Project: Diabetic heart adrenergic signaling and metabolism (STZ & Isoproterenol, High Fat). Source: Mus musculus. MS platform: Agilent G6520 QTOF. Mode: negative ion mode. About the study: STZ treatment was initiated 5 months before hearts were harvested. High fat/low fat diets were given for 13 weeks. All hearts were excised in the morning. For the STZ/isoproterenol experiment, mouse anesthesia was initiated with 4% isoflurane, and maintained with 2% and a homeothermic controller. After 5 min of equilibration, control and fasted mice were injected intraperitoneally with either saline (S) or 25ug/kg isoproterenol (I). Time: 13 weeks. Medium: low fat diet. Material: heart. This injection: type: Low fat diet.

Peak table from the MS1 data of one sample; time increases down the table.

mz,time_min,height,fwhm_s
995.551,5.02,1.2e3,48
267.146,5.02,1.1e3,13
452.121,5.02,1.0e3,65
147.987,5.02,9.7e2,70
271.215,5.04,2.7e3,24
311.208,5.05,3.1e3,26
1051.030,5.05,1.8e3,67
311.272,5.05,1.2e3,20
380.076,5.05,1.2e3,14
125.011,5.07,2.6e3,40
993.550,5.07,2.2e3,54
310.112,5.07,1.9e3,30
899.470,5.07,1.2e3,47
354.330,5.07,1.1e3,35
214.142,5.09,9.8e2,9
241.082,5.10,1.5e3,22
822.544,5.10,1.2e3,32
719.448,5.12,3.1e3,72
994.552,5.12,1.5e3,52
150.033,5.12,1.2e3,34
917.630,5.12,9.9e2,49
900.463,5.14,1.8e3,54
380.075,5.14,1.2e3,33
295.225,5.15,1.0e3,7
257.227,5.15,8.6e2,9
269.209,5.17,1.7e3,13
806.510,5.17,1.0e3,47
898.461,5.19,2.0e3,64
737.509,5.19,1.8e3,59
377.210,5.19,9.3e2,32
212.056,5.22,1.6e3,59
720.451,5.22,1.6e3,68
170.004,5.22,9.7e2,4
333.264,5.22,9.3e2,33
473.163,5.24,3.1e3,55
315.236,5.24,1.5e3,6
1088.637,5.24,1.2e3,46
228.070,5.24,1.1e3,37
833.601,5.24,1.1e3,41
183.128,5.24,8.7e2,19
381.082,5.24,8.5e2,19
474.171,5.25,1.8e3,64
180.049,5.27,8.4e2,28
443.113,5.29,1.5e3,31
257.222,5.29,1.1e3,11
211.122,5.29,9.5e2,6
301.080,5.29,9.0e2,9
377.217,5.29,8.9e2,5
436.143,5.30,2.4e3,25
769.497,5.30,1.4e3,10
751.427,5.30,1.2e3,23
777.515,5.30,1.1e3,51
241.199,5.32,1.2e3,10
149.037,5.34,1.2e3,34
642.533,5.35,9.7e2,15
377.209,5.35,9.1e2,10
834.500,5.35,8.1e2,16
961.607,5.37,4.3e3,54
738.509,5.37,8.2e2,50
805.520,5.39,1.1e3,31
806.503,5.39,9.2e2,9
377.212,5.39,8.7e2,28
203.983,5.39,8.4e2,21
761.535,5.40,1.8e3,12
241.081,5.40,1.4e3,29
225.173,5.40,1.0e3,25
211.992,5.40,8.3e2,12
773.504,5.42,4.0e3,43
169.113,5.42,1.9e3,25
832.596,5.42,1.7e3,40
271.091,5.42,1.1e3,15
287.147,5.42,9.1e2,31
301.076,5.42,8.2e2,10
343.105,5.44,1.6e3,18
486.128,5.44,9.6e2,6
962.611,5.45,2.7e3,57
341.072,5.45,1.6e3,25
711.914,5.45,9.4e2,142
170.006,5.45,8.6e2,8
315.239,5.47,2.7e3,23
1130.558,5.50,1.5e3,41
241.201,5.50,9.5e2,12
393.357,5.52,2.0e3,35
1098.616,5.52,1.3e3,36
180.036,5.52,1.2e3,14
173.108,5.54,2.1e3,21
627.476,5.55,2.3e3,35
501.224,5.55,1.5e3,29
478.065,5.55,1.5e3,39
810.478,5.55,1.0e3,46
337.297,5.55,9.7e2,16
108.013,5.57,3.5e3,37
326.023,5.57,1.4e3,12
845.519,5.57,1.0e3,54
176.036,5.57,9.6e2,45
480.064,5.57,8.1e2,30
359.103,5.58,9.3e2,30
239.064,5.60,1.5e3,38
436.135,5.60,1.5e3,8
270.070,5.60,9.5e2,27
287.147,5.60,8.9e2,28
557.115,5.62,4.5e3,34
543.121,5.62,2.1e3,29
436.081,5.62,2.1e3,33
167.098,5.62,1.3e3,21
1131.561,5.62,1.0e3,44
421.110,5.63,2.7e3,35
573.121,5.63,1.2e3,8
203.985,5.63,9.0e2,31
466.140,5.65,1.4e3,8
628.481,5.65,1.1e3,35
581.210,5.65,1.1e3,19
271.088,5.67,1.4e3,22
171.002,5.67,8.4e2,15
170.002,5.67,8.2e2,14
761.513,5.68,1.9e3,14
161.036,5.68,1.4e3,86
937.970,5.68,9.6e2,20
304.039,5.70,2.6e3,41
313.224,5.70,1.5e3,26
1099.618,5.70,9.4e2,36
804.521,5.73,3.6e3,60
609.166,5.73,2.7e3,35
292.156,5.73,1.8e3,42
558.117,5.73,1.3e3,32
327.015,5.75,3.8e3,43
1108.579,5.75,1.7e3,38
488.116,5.75,1.7e3,31
239.066,5.75,1.6e3,17
145.994,5.75,1.0e3,9
834.501,5.75,1.0e3,37
326.020,5.77,1.5e3,45
421.203,5.77,1.1e3,9
800.522,5.77,8.4e2,55
222.080,5.78,1.6e3,11
718.214,5.78,1.6e3,30
696.232,5.78,1.2e3,23
177.031,5.78,1.1e3,51
777.504,5.78,1.1e3,29
172.950,5.78,1.1e3,12
762.526,5.78,9.6e2,19
115.052,5.78,8.2e2,30
380.071,5.80,1.2e3,8
188.127,5.82,1.3e3,18
168.009,5.82,1.1e3,35
615.073,5.82,1.1e3,20
749.427,5.82,8.3e2,13
157.005,5.82,8.2e2,10
464.136,5.83,3.7e3,32
165.083,5.83,1.3e3,12
381.083,5.83,1.0e3,21
763.529,5.83,9.5e2,9
134.024,5.83,8.6e2,11
208.059,5.83,8.3e2,20
198.061,5.85,1.7e3,62
647.217,5.85,1.4e3,28
328.218,5.85,1.1e3,11
892.551,5.87,4.3e3,59
805.524,5.87,1.6e3,47
368.346,5.87,1.6e3,49
222.081,5.87,1.3e3,12
306.036,5.87,1.1e3,13
857.338,5.87,1.1e3,21
762.516,5.87,1.0e3,9
764.525,5.87,8.7e2,20
716.496,5.87,8.7e2,67
486.119,5.88,3.8e3,34
466.136,5.88,1.8e3,18
340.992,5.88,1.7e3,42
157.003,5.88,9.2e2,18
901.498,5.88,8.7e2,25
836.514,5.90,4.3e3,59
625.237,5.90,1.2e3,23
733.460,5.90,9.5e2,13
382.975,5.90,8.4e2,35
465.137,5.92,1.4e3,18
146.004,5.92,1.0e3,18
900.482,5.92,9.0e2,35
289.043,5.93,3.3e3,29
254.063,5.93,1.4e3,23
810.489,5.93,1.0e3,44
751.432,5.95,2.2e3,53
777.488,5.95,9.5e2,8
165.082,5.97,2.2e3,21
488.228,5.98,1.2e3,45
906.553,5.98,1.1e3,34
616.446,5.98,8.6e2,33
761.506,6.00,2.1e3,14
1048.599,6.00,1.3e3,30
882.499,6.00,1.1e3,24
820.527,6.00,1.0e3,13
155.099,6.02,1.5e3,19
380.078,6.02,1.2e3,20
101.018,6.03,1.7e3,40
806.520,6.03,1.3e3,38
466.132,6.03,1.3e3,9
285.086,6.05,2.5e3,152
912.594,6.05,1.5e3,58
907.545,6.05,9.1e2,15
680.594,6.05,9.0e2,126
893.555,6.08,2.9e3,47
239.064,6.08,1.7e3,14
242.069,6.08,1.1e3,14
359.099,6.08,1.0e3,6
160.089,6.10,1.3e3,45
862.525,6.10,1.0e3,43
217.018,6.12,1.1e3,30
147.076,6.13,1.6e3,56
407.136,6.13,9.8e2,13
377.213,6.15,8.8e2,17
733.469,6.17,8.6e2,32
271.088,6.18,1.4e3,49
538.170,6.20,2.1e3,56
249.133,6.20,1.8e3,40
777.510,6.20,1.1e3,28
159.093,6.21,2.1e3,15
141.008,6.21,1.3e3,47
919.591,6.21,1.2e3,55
171.126,6.23,1.0e3,25
716.497,6.23,9.7e2,50
110.970,6.25,1.3e3,19
465.142,6.25,1.1e3,8
311.207,6.25,1.0e3,39
846.589,6.26,1.7e3,79
764.523,6.26,1.1e3,43
842.933,6.26,8.9e2,15
558.444,6.28,1.1e3,47
173.076,6.28,1.0e3,15
727.427,6.28,9.7e2,21
277.203,6.28,9.5e2,9
239.067,6.28,9.5e2,7
876.507,6.28,9.2e2,8
177.082,6.30,1.1e3,14
377.211,6.31,9.1e2,34
825.513,6.33,2.9e3,60
92.922,6.35,1.2e3,32
763.528,6.35,1.1e3,17
343.109,6.36,3.0e3,71
243.035,6.36,2.0e3,18
762.499,6.36,9.6e2,9
781.524,6.38,1.5e3,26
727.438,6.38,9.8e2,9
540.169,6.38,9.3e2,52
161.034,6.38,9.3e2,12
807.532,6.38,8.4e2,12
759.486,6.40,1.3e3,44
876.514,6.40,9.9e2,9
870.555,6.41,2.0e3,52
780.521,6.45,2.3e3,60
806.524,6.45,1.6e3,42
380.074,6.45,1.5e3,50
895.577,6.45,1.0e3,71
305.047,6.45,8.4e2,9
877.559,6.46,9.7e2,10
695.440,6.48,1.7e3,60
876.523,6.48,1.3e3,10
443.109,6.48,9.9e2,13
435.026,6.50,8.9e2,39
221.057,6.51,1.9e3,48
722.462,6.51,1.9e3,71
838.521,6.51,1.4e3,80
822.522,6.53,3.1e3,44
853.538,6.53,9.2e2,18
730.475,6.53,9.1e2,20
874.546,6.55,1.4e3,8
173.104,6.55,9.6e2,13
657.551,6.55,8.3e2,139
176.035,6.56,1.5e3,75
381.080,6.56,1.0e3,52
827.525,6.58,2.0e3,112
823.526,6.58,1.1e3,46
807.529,6.58,8.2e2,20
171.094,6.60,2.4e3,24
789.511,6.60,1.9e3,108
329.226,6.60,1.7e3,23
279.013,6.60,9.7e2,28
881.489,6.61,4.0e3,50
736.460,6.63,1.2e3,46
813.513,6.63,1.1e3,58
208.053,6.63,1.0e3,20
836.506,6.63,8.5e2,19
907.506,6.65,1.3e3,34
292.056,6.65,1.2e3,11
877.550,6.65,9.5e2,31
737.491,6.66,9.9e2,22
241.205,6.66,8.2e2,12
826.521,6.68,4.2e3,98
882.497,6.68,2.2e3,41
804.520,6.68,9.9e2,21
782.534,6.68,8.1e2,11
721.463,6.71,2.7e3,113
812.508,6.71,2.2e3,73
171.126,6.73,8.9e2,38
791.526,6.75,2.1e3,46
465.140,6.75,1.2e3,35
753.447,6.75,9.7e2,14
874.545,6.78,1.3e3,24
851.546,6.80,3.0e3,79
316.102,6.80,1.2e3,43
877.558,6.80,1.0e3,8
887.589,6.81,1.2e3,62
871.566,6.84,1.1e3,41
875.564,6.84,1.0e3,28
645.280,6.86,1.6e3,34
806.517,6.88,1.2e3,16
644.267,6.88,1.1e3,14
823.531,6.88,9.2e2,5
359.104,6.89,1.3e3,61
726.478,6.91,9.3e2,12
846.569,6.93,2.4e3,108
271.090,6.93,1.4e3,12
777.528,6.93,1.2e3,13
146.016,6.93,1.0e3,44
753.455,6.93,8.9e2,19
852.542,6.96,2.8e3,82
769.514,6.96,1.4e3,75
763.497,6.96,1.3e3,21
730.460,6.96,1.0e3,43
845.543,6.98,4.4e3,99
671.443,6.98,1.7e3,66
806.498,6.98,9.8e2,16
838.528,6.98,9.5e2,13
723.471,6.99,1.7e3,81
828.525,6.99,1.6e3,42
643.265,7.01,3.7e3,31
170.997,7.01,1.4e3,50
620.575,7.01,1.2e3,70
796.509,7.01,1.1e3,72
813.503,7.01,9.1e2,26
877.547,7.01,8.4e2,11
727.497,7.03,8.3e2,5
698.461,7.04,2.3e3,64
129.084,7.04,1.8e3,23
938.604,7.04,8.3e2,44
795.505,7.06,2.8e3,73
209.997,7.08,4.1e3,20
825.538,7.08,1.4e3,13
879.560,7.08,1.0e3,60
672.452,7.08,8.3e2,16
697.456,7.09,3.7e3,74
242.068,7.09,2.3e3,65
797.507,7.09,2.0e3,62
814.521,7.09,1.4e3,83
644.271,7.09,1.4e3,29
465.146,7.09,1.0e3,7
829.513,7.09,8.2e2,24
181.060,7.11,3.1e3,52
756.523,7.11,2.6e3,74
292.059,7.11,1.4e3,74
959.942,7.13,1.3e3,210
176.038,7.13,1.2e3,4
783.544,7.13,8.7e2,12
726.481,7.14,8.4e2,33
163.032,7.16,1.4e3,29
829.525,7.16,8.5e2,43
770.488,7.18,3.2e3,77
878.557,7.18,1.7e3,61
757.525,7.18,1.5e3,36
238.014,7.19,2.2e3,44
769.508,7.19,1.3e3,65
854.522,7.19,1.3e3,42
284.254,7.19,1.2e3,41
677.223,7.23,3.1e3,24
465.139,7.23,9.6e2,8
750.507,7.24,3.7e3,104
824.542,7.24,2.7e3,59
202.039,7.24,1.8e3,55
641.249,7.24,1.5e3,28
620.571,7.24,1.1e3,9
139.976,7.28,2.6e3,41
356.204,7.28,1.7e3,20
657.253,7.28,1.6e3,23
331.250,7.28,1.2e3,82
359.103,7.28,1.1e3,25
880.538,7.28,8.9e2,42
782.537,7.29,1.5e3,83
258.908,7.31,1.0e3,95
208.061,7.31,8.8e2,8
120.030,7.33,8.6e2,24
159.093,7.34,3.0e3,18
271.087,7.34,1.3e3,26
800.516,7.39,1.8e3,75
465.133,7.39,9.5e2,14
847.583,7.39,9.0e2,36
211.069,7.41,2.3e3,154
193.041,7.41,1.6e3,18
823.541,7.41,8.1e2,37
825.549,7.43,1.5e3,44
805.452,7.43,1.4e3,7
724.476,7.43,1.3e3,77
227.189,7.43,1.1e3,94
752.511,7.43,8.6e2,33
479.156,7.44,9.5e2,112
271.090,7.46,1.3e3,5
745.488,7.46,9.1e2,69
848.566,7.47,1.4e3,34
241.203,7.47,8.4e2,22
309.205,7.47,8.3e2,9
196.064,7.47,8.3e2,7
620.575,7.49,1.2e3,62
